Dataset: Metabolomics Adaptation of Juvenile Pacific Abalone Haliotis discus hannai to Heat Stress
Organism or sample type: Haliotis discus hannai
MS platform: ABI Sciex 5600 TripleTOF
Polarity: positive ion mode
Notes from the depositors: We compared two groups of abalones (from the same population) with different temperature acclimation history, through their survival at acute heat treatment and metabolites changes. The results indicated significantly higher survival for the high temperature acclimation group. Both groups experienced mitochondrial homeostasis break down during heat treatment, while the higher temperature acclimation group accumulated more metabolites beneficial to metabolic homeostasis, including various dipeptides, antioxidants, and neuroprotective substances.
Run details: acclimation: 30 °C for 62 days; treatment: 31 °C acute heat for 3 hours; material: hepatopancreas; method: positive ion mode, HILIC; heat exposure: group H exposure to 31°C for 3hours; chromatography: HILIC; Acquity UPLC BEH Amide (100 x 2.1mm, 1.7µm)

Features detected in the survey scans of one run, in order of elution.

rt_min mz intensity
5.21 279.157 8.5e3
5.21 261.143 8.1e3
5.21 577.246 6.4e3
5.21 521.140 6.4e3
5.21 214.142 6.3e3
5.21 126.021 6.0e3
5.21 441.340 4.3e3
5.21 516.250 4.2e3
5.21 188.126 4.0e3
5.21 354.237 3.9e3
5.21 98.974 3.4e3
5.21 436.119 3.3e3
5.21 282.050 3.3e3
5.21 385.244 3.1e3
5.21 457.335 3.1e3
5.21 369.127 3.1e3
5.21 748.288 3.0e3
5.21 537.163 2.7e3
5.21 326.206 2.4e3
5.21 316.188 2.3e3
5.21 379.169 2.0e3
5.21 508.245 1.9e3
5.21 254.157 1.9e3
5.22 234.132 1.8e4
5.22 483.179 1.6e4
5.22 465.170 1.4e4
5.22 232.073 1.1e4
5.22 310.174 9.0e3
5.22 216.042 8.6e3
5.22 243.169 7.7e3
5.22 201.115 7.7e3
5.22 209.164 6.9e3
5.22 474.205 5.6e3
5.22 82.064 3.8e3
5.22 212.127 3.5e3
5.22 260.652 3.3e3
5.22 505.160 3.3e3
5.22 359.235 3.0e3
5.22 224.126 2.5e3
5.22 202.063 2.3e3
5.23 288.202 1.7e4
5.23 381.211 5.1e3
5.23 157.096 4.9e3
5.23 203.111 2.4e3
5.23 196.132 2.0e3
5.24 223.615 6.5e3
5.24 309.190 4.8e3
5.25 255.169 9.7e3
5.25 840.368 2.5e3
5.25 320.162 1.7e3
5.27 101.070 9.0e3
5.27 68.049 7.7e3
5.27 861.295 7.7e3
5.27 142.648 6.0e3
5.27 153.126 2.1e3
5.28 158.116 1.6e4
5.28 250.094 1.5e4
5.28 384.098 1.1e4
5.28 229.154 8.0e3
5.28 388.243 5.9e3
5.28 252.143 4.0e3
5.28 269.122 3.7e3
5.28 469.337 3.0e3
5.28 251.184 2.3e3
5.28 401.234 2.1e3
5.28 165.062 1.8e3
5.29 258.180 1.9e4
5.29 130.096 1.6e4
5.29 170.152 7.8e3
5.29 173.090 7.7e3
5.29 304.221 6.0e3
5.29 159.032 4.0e3
5.29 201.158 2.8e3
5.29 256.299 2.6e3
5.29 538.161 2.6e3
5.29 206.088 2.3e3
5.29 573.318 2.1e3
5.29 179.116 2.1e3
5.29 467.322 1.9e3
5.29 301.212 1.9e3
5.29 155.091 1.9e3
5.29 337.138 1.8e3
5.29 417.304 1.8e3
5.29 84.080 1.8e3
5.29 355.222 1.7e3
5.29 137.131 1.7e3
5.29 248.051 1.7e3
5.29 99.079 1.7e3
5.30 272.196 1.5e4
5.30 149.022 1.3e4
5.30 127.096 1.1e4
5.30 104.069 8.8e3
5.30 212.138 8.5e3
5.30 285.185 8.3e3
5.30 471.314 7.4e3
5.30 86.059 6.4e3
5.30 120.100 6.3e3
5.30 344.216 4.8e3
5.30 256.080 4.6e3
5.30 151.041 3.0e3
5.30 406.111 2.8e3
5.30 322.185 2.2e3
5.30 284.156 2.0e3
5.30 483.316 2.0e3
5.30 325.210 1.9e3
5.30 317.218 1.8e3
5.31 456.233 7.8e3
5.31 171.057 5.9e3
5.31 330.041 3.6e3
5.31 362.087 2.3e3
5.31 172.131 2.2e3
5.31 278.158 2.2e3
5.31 109.075 2.0e3
5.31 408.192 1.8e3
5.32 202.063 1.1e4
5.32 142.084 5.5e3
5.32 470.367 4.0e3
5.32 341.144 3.0e3
5.32 178.084 2.7e3
5.32 481.278 2.6e3
5.32 204.121 2.5e3
5.32 292.138 2.5e3
5.32 522.302 1.9e3
5.33 111.043 2.0e4
5.33 310.071 1.5e4
5.33 83.059 1.5e4
5.33 176.126 5.0e3
5.33 184.132 4.1e3
5.33 451.227 3.4e3
5.33 266.054 3.4e3
5.33 374.224 3.0e3
5.33 367.098 2.7e3
5.35 294.096 6.0e3
5.35 315.226 3.5e3
5.35 459.264 3.1e3
5.35 110.059 2.3e3
5.35 284.160 2.3e3
5.35 312.190 2.1e3
5.35 386.264 1.7e3
5.36 158.116 1.6e4
5.36 246.636 1.5e4
5.36 407.227 1.2e4
5.36 505.211 5.2e3
5.36 182.091 3.2e3
5.36 437.251 3.1e3
5.36 447.134 2.4e3
5.36 330.246 1.9e3
5.36 431.161 1.7e3
5.37 389.190 3.1e3
5.37 212.127 2.9e3
5.37 552.187 2.3e3
5.37 351.122 1.9e3
5.38 203.137 9.4e3
5.38 761.245 9.0e3
5.38 745.270 7.8e3
5.38 219.133 5.6e3
5.38 192.122 5.1e3
5.38 641.202 2.4e3
5.38 740.313 1.8e3
5.40 222.133 1.5e4
5.40 160.095 1.1e4
5.40 183.061 9.4e3
5.40 92.015 8.4e3
5.40 336.100 8.3e3
5.40 305.078 5.9e3
5.40 495.145 3.2e3
5.40 387.136 2.8e3
5.40 768.417 2.6e3
5.40 83.048 2.2e3
5.40 261.169 2.2e3
5.40 262.127 2.1e3
5.40 329.004 1.9e3
5.40 935.354 1.8e3
5.40 367.231 1.7e3
5.41 307.149 2.0e4
5.41 335.144 1.7e4
5.41 289.138 1.4e4
5.41 379.169 1.4e4
5.41 500.157 1.3e4
5.41 478.176 1.0e4
5.41 516.130 7.1e3
5.41 218.149 7.0e3
5.41 306.157 6.6e3
5.41 479.172 5.9e3
5.41 401.151 5.0e3
5.41 395.093 4.5e3
5.41 327.077 4.4e3
5.41 845.322 3.8e3
5.41 349.108 3.6e3
5.41 532.245 3.5e3
5.41 213.122 3.2e3
5.41 365.083 3.1e3
5.41 551.277 2.6e3
5.41 317.132 2.3e3
5.41 271.127 2.3e3
5.41 383.227 2.1e3
5.41 375.097 2.0e3
5.41 202.142 2.0e3
5.41 283.103 1.8e3
5.41 147.075 1.7e3
5.42 175.118 5.7e3
5.42 357.126 5.5e3
5.42 295.127 3.9e3
5.42 693.391 2.5e3
5.42 430.300 2.1e3
5.42 510.260 1.7e3
5.42 371.096 1.7e3
5.44 137.045 1.8e4
5.44 231.168 1.1e4
5.44 172.132 4.3e3
5.44 196.107 3.5e3
5.44 288.074 2.8e3
5.44 270.062 2.5e3
5.45 265.111 1.4e4
5.45 431.139 1.3e4
5.45 186.111 9.9e3
5.45 122.070 6.4e3
5.45 267.130 6.2e3
5.45 380.214 2.9e3
5.45 392.200 2.7e3
5.45 282.664 2.6e3
5.46 158.116 1.8e4
5.46 501.260 1.2e4
5.46 571.219 1.0e4
5.46 433.227 9.1e3
5.46 394.229 7.3e3
5.46 475.101 5.2e3
5.46 507.313 4.5e3
5.46 176.090 3.4e3
5.47 345.945 5.8e3
5.47 189.122 5.5e3
5.47 279.974 5.1e3
5.47 294.177 3.8e3
5.47 239.982 3.0e3
5.47 245.628 2.3e3
5.47 429.927 2.1e3
5.49 166.082 7.3e3
5.49 256.013 5.2e3
5.49 798.824 3.3e3
5.49 361.976 3.2e3
5.49 811.796 2.6e3
5.49 427.949 2.6e3
5.50 230.123 1.6e4
5.50 540.944 1.6e4
5.50 134.017 1.4e4
5.50 140.067 1.4e4
5.50 484.883 1.2e4
5.50 298.024 9.8e3
5.50 301.139 7.9e3
5.50 650.868 7.0e3
5.50 588.868 6.6e3
5.50 732.871 6.5e3
5.50 321.984 6.0e3
5.50 590.847 5.8e3
5.50 896.880 5.3e3
5.50 884.787 4.8e3
5.50 152.069 4.8e3
5.50 906.772 4.5e3
5.50 623.822 4.1e3
5.50 466.852 3.9e3
5.50 509.949 3.6e3
5.50 435.855 3.5e3
5.50 519.835 3.4e3
5.50 818.835 3.4e3
5.50 403.988 3.2e3
5.50 758.814 3.0e3
5.50 824.763 3.0e3
5.50 904.792 2.9e3
5.50 1096.708 2.9e3
5.50 820.812 2.7e3
5.50 707.806 2.6e3
5.50 603.817 2.6e3
5.50 497.854 2.5e3
5.50 591.954 2.3e3
5.50 1072.755 2.3e3
5.50 902.814 2.2e3
5.50 1060.882 2.2e3
5.50 712.867 2.2e3
5.50 910.718 2.2e3
5.50 694.832 2.1e3
5.50 443.979 2.1e3
5.50 878.853 2.0e3
5.50 771.781 1.9e3
5.50 601.843 1.8e3
5.50 866.755 1.8e3
5.50 1050.778 1.8e3
5.50 128.562 1.7e3
5.50 764.736 1.7e3
5.51 376.941 2.1e4
5.51 356.911 2.0e4
5.51 446.844 2.0e4
5.51 520.917 2.0e4
5.51 458.943 1.9e4
5.51 504.886 1.9e4
5.51 586.889 1.8e4
5.51 578.959 1.4e4
5.51 726.932 1.4e4
5.51 564.906 1.4e4
5.51 646.909 1.3e4
5.51 668.892 1.3e4
5.51 702.972 1.3e4
5.51 482.902 1.2e4
5.51 460.922 1.2e4
5.51 728.913 1.2e4
5.51 602.920 1.1e4
5.51 648.888 1.1e4
5.51 542.923 1.1e4
5.51 291.020 1.1e4
5.51 597.008 1.1e4
5.51 622.948 1.0e4
5.51 462.900 9.7e3
5.51 146.116 9.2e3
5.51 808.936 8.7e3
5.51 624.927 8.6e3
5.51 528.847 8.6e3
5.51 566.886 8.4e3
5.51 750.893 8.4e3
5.51 810.916 8.4e3
5.51 730.892 8.3e3
5.51 610.849 7.6e3
5.51 812.894 7.5e3
5.51 62.981 7.2e3
5.51 378.919 7.1e3
5.51 544.878 7.0e3
5.51 832.899 6.8e3
5.51 628.886 6.7e3
5.51 954.683 6.7e3
5.51 692.853 6.6e3
5.51 506.865 6.6e3
5.51 670.870 6.5e3
5.51 814.871 6.3e3
5.51 84.963 6.1e3
5.51 652.846 6.0e3
5.51 541.820 6.0e3
5.51 634.813 5.8e3
5.51 752.873 5.6e3
5.51 568.863 5.5e3
5.51 546.881 5.5e3
5.51 684.923 5.3e3
5.51 816.853 5.1e3
5.51 704.951 5.0e3
5.51 932.699 5.0e3
5.51 472.996 4.7e3
5.51 894.898 4.7e3
5.51 908.741 4.5e3
5.51 734.849 4.5e3
5.51 834.876 4.4e3
5.51 898.856 4.4e3
5.51 754.852 4.4e3
5.51 612.834 4.4e3
5.51 530.826 4.3e3
5.51 708.883 4.2e3
5.51 774.855 4.2e3
5.51 605.791 4.2e3
5.51 790.913 4.0e3
5.51 98.070 4.0e3
5.51 706.928 4.0e3
5.51 373.023 3.9e3
5.51 581.835 3.8e3
5.51 792.895 3.8e3
5.51 672.850 3.7e3
5.51 533.909 3.7e3
5.51 900.834 3.6e3
5.51 718.795 3.6e3
5.51 782.773 3.6e3
5.51 788.935 3.6e3
5.51 930.721 3.5e3
5.51 294.937 3.5e3
5.51 976.902 3.3e3
5.51 583.807 3.3e3
5.51 736.828 3.3e3
5.51 922.817 3.2e3
5.51 710.886 3.2e3
5.51 756.833 3.0e3
5.51 836.853 3.0e3
5.51 687.798 3.0e3
5.51 740.777 2.9e3
5.51 499.825 2.9e3
5.51 550.836 2.9e3
5.51 980.859 2.9e3
5.51 594.802 2.9e3
5.51 561.826 2.8e3
5.51 1070.778 2.8e3
5.51 794.871 2.8e3
5.51 766.923 2.8e3
5.51 920.838 2.6e3
5.51 778.816 2.6e3
5.51 886.760 2.6e3
5.51 864.780 2.5e3
5.51 451.907 2.5e3
5.51 882.809 2.5e3
5.51 924.795 2.4e3
5.51 625.794 2.3e3
5.51 769.805 2.3e3
5.51 874.894 2.3e3
5.51 846.740 2.3e3
5.51 926.779 2.3e3
5.51 880.828 2.2e3
5.51 714.846 2.2e3
5.51 838.833 2.2e3
